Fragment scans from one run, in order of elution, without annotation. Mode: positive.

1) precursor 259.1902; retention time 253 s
peaks = [(55.000, 30), (67.005, 13), (68.915, 31), (71.055, 16), (81.041, 12), (83.015, 16), (86.033, 12), (94.986, 13), (99.040, 16), (101.035, 46), (104.988, 17), (107.001, 11), (109.012, 17), (111.084, 40), (114.082, 19), (123.038, 27), (129.059, 42), (135.038, 21), (142.951, 18), (156.971, 24), (158.943, 57), (160.832, 12), (161.164, 22), (164.979, 21), (166.932, 19), (175.191, 28), (177.175, 24), (182.988, 28), (184.913, 17), (189.001, 12), (197.184, 21), (198.818, 19), (201.037, 15), (212.890, 36), (214.838, 100), (241.095, 28)]

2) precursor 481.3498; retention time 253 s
peaks = [(109.993, 16), (129.889, 19), (142.990, 29), (150.074, 29), (151.029, 20), (154.991, 19), (179.221, 27), (194.030, 17), (195.031, 31), (235.065, 35), (237.272, 22), (239.150, 25), (240.892, 43), (243.843, 18), (257.105, 21), (263.000, 26), (265.176, 29), (271.010, 17), (280.802, 18), (296.970, 17), (309.259, 33), (316.097, 22), (321.020, 17), (367.202, 28), (379.275, 19), (407.338, 57), (409.286, 23), (413.205, 21), (415.884, 19), (421.172, 37), (424.832, 23), (435.147, 68), (435.476, 100), (443.375, 26), (463.283, 38), (472.177, 54)]

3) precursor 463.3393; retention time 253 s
peaks = [(72.968, 14), (75.071, 4), (91.014, 12), (91.989, 3), (102.142, 2), (123.076, 5), (149.097, 5), (150.919, 4), (166.983, 10), (168.134, 2), (168.946, 4), (171.070, 7), (193.219, 3), (202.025, 7), (215.150, 3), (225.114, 5), (227.010, 7), (238.824, 3), (256.022, 4), (261.091, 3), (313.053, 4), (327.174, 2), (341.119, 5), (342.879, 13), (343.236, 7), (344.874, 3), (358.990, 20), (359.417, 3), (359.947, 17), (360.984, 100), (362.754, 3), (429.168, 4), (430.748, 6), (431.135, 32), (446.795, 3), (447.162, 5)]

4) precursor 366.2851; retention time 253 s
peaks = [(56.931, 100), (58.948, 41), (70.976, 18), (80.997, 13), (85.056, 7), (87.111, 12), (88.014, 18), (96.941, 15), (101.048, 91), (110.941, 7), (115.041, 22), (125.108, 13), (138.042, 10), (141.908, 11), (151.174, 8), (157.070, 46), (164.024, 15), (196.837, 8), (205.162, 13), (211.084, 19), (215.250, 8), (222.020, 18), (225.108, 18), (230.836, 8), (232.114, 8), (248.080, 7), (271.251, 15), (275.113, 9), (276.894, 7), (278.272, 10), (279.072, 13), (310.101, 11), (322.030, 10), (325.044, 11), (331.399, 8), (349.396, 9)]

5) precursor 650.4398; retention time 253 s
peaks = [(90.938, 5), (133.165, 2), (159.057, 3), (168.021, 3), (174.818, 3), (184.052, 100), (208.095, 3), (229.002, 2), (233.059, 3), (237.093, 4), (268.149, 3), (269.874, 3), (311.169, 4), (319.758, 6), (321.037, 2), (326.916, 3), (350.843, 5), (357.274, 5), (376.989, 5), (387.307, 3), (419.006, 4), (424.179, 2), (428.079, 7), (429.888, 5), (434.839, 6), (436.525, 4), (441.788, 3), (446.897, 3), (487.209, 3), (514.532, 4), (551.457, 5), (564.847, 6), (578.166, 13), (605.268, 4)]

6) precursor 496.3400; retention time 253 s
peaks = [(100.980, 22), (104.095, 82), (138.171, 15), (140.091, 13), (149.086, 44), (155.171, 15), (177.050, 35), (184.143, 100), (186.068, 27), (190.778, 13), (203.808, 13), (206.193, 25), (209.013, 19), (214.254, 17), (225.251, 15), (235.159, 31), (238.169, 23), (269.911, 24), (297.064, 16), (298.234, 22), (311.238, 28), (313.349, 14), (320.380, 16), (320.901, 15), (324.214, 20), (329.117, 14), (337.338, 15), (354.132, 15), (381.035, 16), (421.126, 14), (422.673, 50), (443.325, 14), (461.380, 32), (478.167, 39), (480.009, 23), (482.956, 23)]

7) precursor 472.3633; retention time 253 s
peaks = [(58.937, 29), (73.999, 14), (97.061, 12), (101.137, 35), (101.932, 21), (105.063, 11), (108.979, 16), (115.002, 11), (127.156, 100), (132.168, 14), (148.889, 15), (152.940, 22), (167.014, 13), (172.937, 24), (181.108, 40), (193.207, 12), (195.086, 13), (199.128, 57), (201.867, 13), (204.999, 18), (210.168, 13), (231.234, 30), (234.059, 36), (267.239, 19), (270.060, 12), (273.196, 33), (293.102, 18), (306.004, 13), (327.037, 16), (330.956, 25), (335.740, 15), (341.274, 18), (400.883, 13), (422.446, 26), (428.229, 17), (454.462, 31)]

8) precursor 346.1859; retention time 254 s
peaks = [(80.926, 8), (85.011, 9), (87.017, 5), (99.097, 21), (101.120, 9), (102.083, 45), (103.083, 4), (107.986, 29), (128.880, 5), (136.879, 4), (142.050, 5), (144.867, 11), (145.183, 5), (153.040, 8), (156.917, 4), (177.082, 5), (184.134, 5), (185.182, 11), (197.087, 6), (199.185, 5), (203.169, 5), (204.999, 11), (206.085, 24), (215.142, 4), (219.247, 5), (221.962, 7), (223.011, 14), (225.227, 5), (246.057, 36), (249.978, 7), (253.216, 5), (313.139, 4), (317.744, 7), (328.033, 6), (328.983, 5), (346.186, 100)]

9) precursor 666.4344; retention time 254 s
peaks = [(91.058, 21), (115.003, 8), (133.946, 12), (183.950, 100), (218.924, 16), (226.982, 14), (241.213, 8), (281.877, 11), (287.349, 8), (298.784, 10), (304.103, 14), (335.114, 9), (383.165, 11), (387.871, 13), (393.413, 10), (399.236, 7), (411.400, 8), (445.938, 16), (446.242, 16), (456.204, 16), (462.656, 11), (468.283, 7), (504.729, 8), (514.492, 10), (522.270, 18), (524.127, 13), (524.672, 8), (530.356, 14), (531.472, 7), (598.161, 8), (618.044, 29), (619.698, 18), (630.345, 12), (631.711, 9), (639.452, 11), (648.408, 18)]

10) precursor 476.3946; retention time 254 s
peaks = [(73.040, 13), (91.041, 10), (148.992, 61), (167.104, 42), (221.046, 77), (223.045, 3), (225.013, 86), (227.054, 14), (229.117, 3), (239.050, 100), (281.032, 18), (284.880, 5), (285.215, 3), (294.928, 36), (295.282, 31), (299.043, 72), (313.148, 10), (354.922, 5), (355.246, 5), (368.685, 2), (369.154, 69)]

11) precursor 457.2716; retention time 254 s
peaks = [(81.097, 8), (102.051, 100), (123.049, 43), (124.099, 11), (127.172, 9), (135.041, 7), (144.980, 7), (167.109, 7), (184.114, 11), (191.010, 6), (202.197, 21), (203.075, 10), (214.901, 8), (215.755, 9), (228.224, 6), (234.079, 15), (235.278, 7), (238.966, 14), (243.061, 6), (246.042, 36), (265.300, 15), (268.936, 12), (278.066, 7), (285.296, 25), (328.013, 7), (335.118, 97), (345.819, 10), (371.283, 7), (384.746, 7), (389.053, 6), (404.315, 15), (406.786, 19), (407.331, 34), (411.319, 7), (422.382, 6), (425.192, 6)]

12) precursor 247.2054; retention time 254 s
peaks = [(54.924, 28), (57.037, 27), (58.948, 17), (69.087, 43), (83.043, 17), (84.018, 15), (84.910, 13), (92.954, 12), (95.091, 15), (96.876, 13), (98.995, 20), (100.062, 19), (109.009, 13), (115.125, 15), (116.152, 17), (119.027, 30), (121.059, 20), (123.105, 32), (128.985, 26), (135.081, 34), (137.086, 42), (144.935, 29), (148.822, 28), (162.888, 14), (173.200, 24), (175.047, 38), (177.127, 42), (186.936, 15), (189.189, 13), (191.203, 20), (201.082, 22), (205.174, 16), (219.009, 42), (223.768, 35), (224.088, 100), (229.056, 90)]

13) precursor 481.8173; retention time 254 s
peaks = [(129.007, 31), (134.848, 11), (141.951, 15), (199.209, 33), (210.149, 19), (226.902, 29), (262.137, 15), (270.740, 15), (272.940, 16), (277.786, 13), (280.765, 14), (312.159, 51), (327.952, 20), (331.674, 20), (340.271, 41), (345.914, 22), (351.725, 35), (355.859, 45), (357.028, 45), (364.036, 34), (368.147, 12), (369.714, 17), (386.109, 17), (389.802, 35), (399.417, 28), (401.209, 25), (406.965, 19), (407.832, 100), (408.239, 62), (411.742, 18), (412.378, 12), (425.784, 54), (433.233, 24), (435.860, 20), (446.000, 31), (464.021, 51)]

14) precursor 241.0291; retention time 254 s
peaks = [(55.008, 72), (56.977, 87), (69.005, 100), (70.955, 35), (80.979, 36), (85.010, 49), (86.042, 22), (90.948, 56), (95.084, 53), (97.118, 47), (98.981, 35), (100.120, 56), (104.875, 23), (106.953, 23), (109.138, 43), (111.058, 48), (113.037, 40), (114.039, 51), (123.075, 45), (135.029, 27), (141.130, 32), (145.057, 21), (149.172, 34), (156.832, 26), (159.015, 51), (162.948, 34), (169.071, 22), (174.825, 22), (177.102, 28), (184.027, 28), (185.049, 41), (197.151, 78), (205.035, 25), (212.941, 72), (215.215, 31), (223.129, 84)]

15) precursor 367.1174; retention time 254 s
peaks = [(58.942, 2), (84.998, 14), (197.029, 2), (226.038, 52), (243.959, 100), (262.004, 5)]

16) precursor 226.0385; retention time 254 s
peaks = [(54.969, 100), (56.968, 2), (73.017, 19), (83.080, 53), (84.915, 8), (90.935, 4), (107.041, 2), (109.094, 2), (121.097, 2), (123.090, 2), (209.157, 4)]

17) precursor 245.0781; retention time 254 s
peaks = [(54.923, 53), (55.938, 15), (57.028, 14), (73.023, 10), (80.911, 10), (83.084, 36), (85.055, 25), (85.966, 9), (95.072, 13), (99.014, 43), (102.033, 8), (107.022, 7), (123.106, 10), (125.063, 6), (126.056, 10), (128.994, 6), (135.069, 15), (136.997, 7), (140.068, 22), (145.004, 53), (147.054, 11), (149.022, 9), (158.872, 11), (160.862, 36), (162.979, 65), (171.026, 14), (175.111, 11), (185.138, 12), (199.093, 8), (202.111, 6), (204.098, 25), (216.968, 34), (218.941, 6), (219.275, 7), (222.041, 100), (227.160, 16)]

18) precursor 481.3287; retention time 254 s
peaks = [(91.019, 15), (126.019, 13), (151.127, 18), (178.967, 51), (185.081, 14), (193.166, 39), (221.153, 18), (222.858, 23), (223.943, 49), (225.184, 26), (226.067, 16), (235.144, 24), (237.152, 24), (243.027, 16), (249.132, 29), (256.950, 19), (277.231, 14), (298.977, 24), (302.196, 21), (303.327, 19), (304.224, 14), (322.893, 18), (344.998, 22), (348.012, 16), (355.818, 22), (368.792, 16), (371.209, 15), (374.070, 18), (394.392, 28), (400.974, 14), (407.308, 80), (435.292, 100), (448.854, 14), (453.367, 16), (463.335, 67), (472.476, 15)]

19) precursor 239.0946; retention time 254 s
peaks = [(43.934, 8), (56.934, 20), (57.994, 11), (60.021, 19), (70.982, 13), (72.996, 22), (73.909, 7), (81.108, 12), (83.053, 11), (86.049, 42), (89.123, 10), (91.024, 22), (92.015, 15), (95.058, 12), (99.013, 32), (102.997, 9), (104.063, 24), (105.078, 18), (107.038, 7), (117.052, 30), (123.900, 10), (124.935, 40), (125.955, 8), (133.055, 7), (136.011, 8), (136.952, 15), (150.053, 9), (155.969, 16), (158.012, 24), (162.066, 6), (166.085, 8), (166.988, 20), (184.051, 46), (194.250, 7), (213.923, 10), (221.985, 100)]

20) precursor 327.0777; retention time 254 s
peaks = [(57.034, 13), (68.926, 6), (73.006, 15), (81.034, 4), (84.019, 5), (89.084, 3), (90.978, 17), (95.124, 4), (98.940, 41), (110.084, 4), (123.052, 9), (123.921, 4), (126.036, 5), (152.955, 6), (154.038, 12), (158.183, 4), (174.882, 4), (175.885, 4), (183.961, 6), (209.078, 5), (215.177, 4), (216.003, 10), (221.134, 100), (225.008, 39), (226.897, 5), (227.255, 3), (228.780, 4), (230.074, 8), (233.089, 7), (233.970, 9), (239.009, 90), (241.918, 4), (252.035, 7), (285.159, 5), (291.989, 4), (293.150, 5)]

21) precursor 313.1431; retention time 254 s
peaks = [(54.958, 35), (56.993, 34), (62.025, 9), (69.062, 12), (71.081, 23), (80.981, 30), (81.991, 11), (82.999, 10), (85.056, 9), (90.986, 54), (91.929, 31), (93.028, 15), (95.080, 11), (97.078, 14), (99.037, 8), (99.985, 6), (102.063, 46), (105.029, 8), (111.111, 14), (121.057, 28), (139.066, 100), (145.145, 6), (149.039, 54), (149.961, 19), (151.106, 16), (173.217, 6), (185.026, 20), (193.007, 13), (201.910, 12), (203.070, 81), (224.985, 21), (226.097, 48), (246.112, 10), (246.873, 7), (265.221, 10), (302.207, 7)]

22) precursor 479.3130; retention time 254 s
peaks = [(124.123, 15), (148.989, 45), (151.000, 26), (167.922, 26), (221.125, 41), (222.138, 45), (223.142, 52), (224.253, 27), (225.116, 33), (226.135, 30), (227.037, 86), (228.091, 21), (239.155, 33), (240.055, 48), (240.993, 64), (242.030, 46), (295.137, 16), (295.849, 14), (296.154, 32), (297.043, 44), (298.179, 57), (298.914, 15), (300.171, 50), (301.148, 25), (301.773, 26), (302.087, 50), (356.089, 29), (357.295, 15), (357.825, 18), (367.333, 14), (369.927, 20), (370.242, 29), (371.142, 33), (372.168, 100), (429.916, 16), (461.351, 17)]

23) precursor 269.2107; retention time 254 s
peaks = [(54.903, 33), (56.989, 6), (68.923, 4), (71.001, 3), (83.065, 4), (95.054, 2), (97.088, 2), (99.057, 100), (213.191, 2)]

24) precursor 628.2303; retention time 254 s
peaks = [(144.833, 16), (149.079, 16), (151.017, 29), (183.084, 16), (220.902, 27), (221.213, 26), (221.970, 20), (222.866, 50), (225.012, 87), (225.976, 13), (227.099, 47), (239.970, 47), (241.077, 100), (241.810, 12), (242.126, 34), (243.256, 20), (245.192, 18), (284.859, 13), (297.162, 43), (299.090, 47), (301.067, 79), (313.749, 13), (355.121, 47), (356.091, 20), (358.951, 22), (370.005, 15), (370.913, 15), (371.231, 34), (373.191, 22), (388.018, 18), (430.325, 12), (444.972, 14), (458.075, 14), (481.438, 18), (536.946, 15), (539.919, 17)]

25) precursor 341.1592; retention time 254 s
peaks = [(69.047, 16), (73.007, 74), (74.993, 19), (81.041, 9), (83.004, 8), (91.020, 63), (95.004, 27), (97.055, 14), (99.082, 28), (100.013, 10), (104.956, 60), (109.144, 11), (111.058, 18), (115.128, 11), (123.114, 28), (125.113, 8), (137.100, 7), (143.057, 11), (144.841, 25), (149.067, 7), (163.031, 78), (175.050, 8), (184.850, 9), (187.140, 7), (202.020, 73), (204.813, 7), (215.246, 23), (216.099, 10), (219.963, 100), (239.949, 9), (258.970, 7), (277.905, 7), (307.235, 16), (325.186, 25), (326.823, 42), (327.224, 22)]

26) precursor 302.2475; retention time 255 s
peaks = [(54.936, 5), (61.918, 3), (81.100, 4), (95.054, 3), (98.976, 100), (102.090, 26), (123.020, 12), (140.982, 7), (144.962, 2), (162.078, 3), (163.012, 3), (202.087, 10), (213.130, 15), (267.213, 4)]

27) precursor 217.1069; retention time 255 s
peaks = [(77.043, 18), (95.055, 100), (105.076, 17), (140.913, 33)]

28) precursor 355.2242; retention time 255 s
peaks = [(57.000, 3), (72.964, 73), (75.024, 4), (87.018, 3), (91.029, 60), (199.126, 2), (269.056, 16), (284.975, 100), (285.728, 4), (302.885, 7), (339.080, 3)]

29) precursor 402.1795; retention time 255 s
peaks = [(57.003, 59), (65.008, 47), (71.039, 60), (91.071, 24), (98.974, 49), (100.084, 21), (127.008, 23), (149.063, 52), (149.847, 16), (155.093, 18), (168.860, 18), (187.142, 20), (221.175, 17), (222.226, 24), (223.032, 27), (223.934, 23), (224.990, 63), (226.180, 32), (227.095, 100), (227.868, 28), (231.140, 15), (235.252, 16), (240.059, 33), (241.053, 24), (242.060, 32), (253.151, 18), (284.295, 18), (297.028, 38), (297.963, 79), (299.171, 21), (300.111, 36), (301.145, 17), (302.064, 60), (302.726, 19), (309.006, 17), (369.104, 16)]

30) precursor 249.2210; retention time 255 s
peaks = [(54.931, 8), (56.946, 46), (58.924, 26), (67.078, 8), (69.020, 5), (81.089, 7), (85.021, 12), (86.107, 9), (94.994, 29), (107.136, 14), (109.130, 16), (115.076, 5), (118.063, 57), (121.045, 8), (123.087, 13), (133.009, 16), (135.108, 7), (137.044, 13), (143.123, 5), (144.911, 11), (149.135, 7), (151.037, 10), (160.127, 18), (161.079, 100), (162.963, 6), (164.846, 6), (165.147, 5), (171.067, 7), (174.925, 13), (189.117, 10), (191.154, 7), (193.068, 63), (202.809, 7), (203.155, 14), (213.003, 7), (231.197, 21)]

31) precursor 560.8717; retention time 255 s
peaks = [(90.931, 9), (200.978, 2), (220.997, 17), (279.139, 3), (288.977, 100), (335.415, 2), (357.091, 9), (370.692, 2), (374.819, 2), (381.070, 2), (403.308, 2), (424.842, 18), (425.790, 8), (437.395, 2), (443.210, 4), (458.967, 2), (460.960, 3), (493.035, 4), (515.404, 3), (543.276, 3), (544.099, 3)]

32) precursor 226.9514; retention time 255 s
peaks = [(54.928, 100), (72.977, 22), (83.060, 53), (84.936, 11), (90.995, 5), (121.072, 3), (209.141, 4)]

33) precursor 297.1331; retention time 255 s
peaks = [(54.899, 41), (56.898, 17), (68.978, 14), (71.032, 7), (72.978, 21), (74.985, 5), (78.927, 4), (81.058, 24), (83.026, 6), (85.037, 6), (91.007, 19), (92.100, 3), (92.971, 6), (94.977, 6), (97.041, 12), (99.016, 6), (111.043, 4), (121.052, 8), (123.055, 6), (133.027, 7), (135.055, 5), (139.083, 3), (160.880, 4), (163.121, 3), (196.939, 5), (225.132, 27), (226.005, 16), (226.930, 100), (227.959, 5), (229.025, 13), (251.316, 4), (265.039, 5), (279.171, 8), (280.966, 11), (282.866, 14), (283.211, 5)]

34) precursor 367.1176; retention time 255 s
peaks = [(56.920, 3), (58.971, 12), (84.926, 17), (85.936, 5), (87.005, 2), (98.062, 2), (101.101, 62), (102.982, 5), (116.936, 3), (122.909, 3), (158.902, 2), (188.942, 3), (204.017, 2), (226.035, 45), (227.021, 41), (228.075, 2), (234.945, 3), (243.970, 69), (244.979, 100), (262.097, 7), (263.025, 4), (332.160, 2), (350.166, 4), (351.022, 2)]

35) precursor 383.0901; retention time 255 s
peaks = [(64.909, 3), (101.086, 2), (112.998, 3), (126.116, 36), (159.978, 9), (175.930, 2), (181.063, 3), (185.065, 5), (197.053, 5), (209.893, 3), (216.005, 57), (218.264, 2), (225.240, 3), (238.869, 2), (241.923, 100), (246.940, 6), (259.872, 20), (260.219, 10), (265.178, 2), (276.877, 2), (301.233, 2), (312.157, 2), (315.284, 4), (322.782, 4), (327.049, 14), (332.809, 2), (346.962, 4), (363.058, 4), (383.092, 40)]

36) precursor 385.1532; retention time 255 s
peaks = [(73.027, 18), (74.072, 9), (91.073, 22), (99.124, 8), (123.054, 13), (149.101, 23), (151.116, 16), (161.986, 20), (166.975, 22), (169.045, 11), (171.912, 12), (173.910, 14), (217.890, 15), (220.047, 10), (220.887, 9), (221.202, 14), (221.978, 13), (223.039, 37), (225.017, 63), (226.042, 23), (226.919, 100), (228.978, 13), (239.064, 32), (241.042, 37), (246.020, 16), (264.008, 8), (283.234, 12), (297.034, 13), (297.908, 12), (298.319, 11), (298.935, 37), (300.944, 23), (301.267, 8), (319.033, 10), (331.191, 9), (369.240, 9)]

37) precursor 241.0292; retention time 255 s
peaks = [(57.017, 12), (58.003, 6), (68.895, 6), (71.075, 4), (83.057, 5), (85.949, 54), (88.052, 10), (90.993, 6), (102.122, 8), (103.956, 3), (105.100, 4), (109.054, 4), (123.119, 5), (126.021, 57), (130.043, 10), (140.134, 6), (143.043, 4), (144.904, 4), (147.103, 5), (151.882, 4), (154.990, 5), (157.945, 100), (159.933, 39), (176.003, 47), (180.930, 4), (184.078, 7), (197.888, 5), (198.238, 4), (200.127, 7), (207.131, 3), (214.078, 23), (216.062, 80), (224.208, 8), (225.033, 5), (231.758, 4), (233.893, 19)]

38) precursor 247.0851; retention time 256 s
peaks = [(56.897, 37), (69.014, 17), (70.950, 12), (73.001, 12), (81.056, 13), (83.043, 18), (89.094, 25), (93.059, 22), (95.101, 30), (96.997, 36), (100.012, 42), (101.999, 14), (106.962, 39), (108.951, 39), (111.049, 15), (112.999, 18), (115.074, 36), (116.120, 17), (119.110, 16), (121.029, 14), (122.899, 13), (137.025, 20), (139.928, 21), (145.117, 26), (147.150, 34), (149.046, 37), (158.961, 15), (163.067, 13), (173.085, 16), (175.148, 30), (177.115, 52), (187.167, 27), (201.088, 25), (219.062, 49), (223.988, 100), (229.053, 74)]

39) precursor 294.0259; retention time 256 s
peaks = [(56.995, 7), (73.004, 21), (81.015, 2), (91.095, 23), (102.102, 3), (123.045, 4), (202.059, 3), (221.134, 4), (225.113, 100), (227.046, 19), (228.971, 2)]

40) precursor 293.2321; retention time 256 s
peaks = [(56.909, 13), (58.004, 6), (58.973, 15), (69.038, 3), (70.918, 4), (81.095, 8), (85.032, 6), (94.990, 9), (97.051, 4), (101.015, 100), (101.946, 15), (109.104, 5), (111.140, 4), (121.095, 7), (123.126, 19), (132.924, 4), (134.979, 3), (145.074, 8), (149.162, 6), (161.104, 8), (163.122, 3), (171.023, 5), (176.993, 4), (181.036, 3), (191.139, 3), (193.105, 8), (195.065, 3), (202.058, 11), (203.098, 4), (219.251, 3), (225.078, 5), (228.867, 5), (243.081, 3), (247.174, 5), (275.142, 4), (293.232, 47)]

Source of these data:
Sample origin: Homo sapiens
Instrument: Orbitrap Eclipse
Study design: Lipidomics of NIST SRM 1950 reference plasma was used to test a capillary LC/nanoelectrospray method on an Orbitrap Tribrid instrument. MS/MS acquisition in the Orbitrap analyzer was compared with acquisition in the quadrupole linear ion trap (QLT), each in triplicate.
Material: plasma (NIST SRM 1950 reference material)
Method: MS/MS in quadrupole linear ion trap
Data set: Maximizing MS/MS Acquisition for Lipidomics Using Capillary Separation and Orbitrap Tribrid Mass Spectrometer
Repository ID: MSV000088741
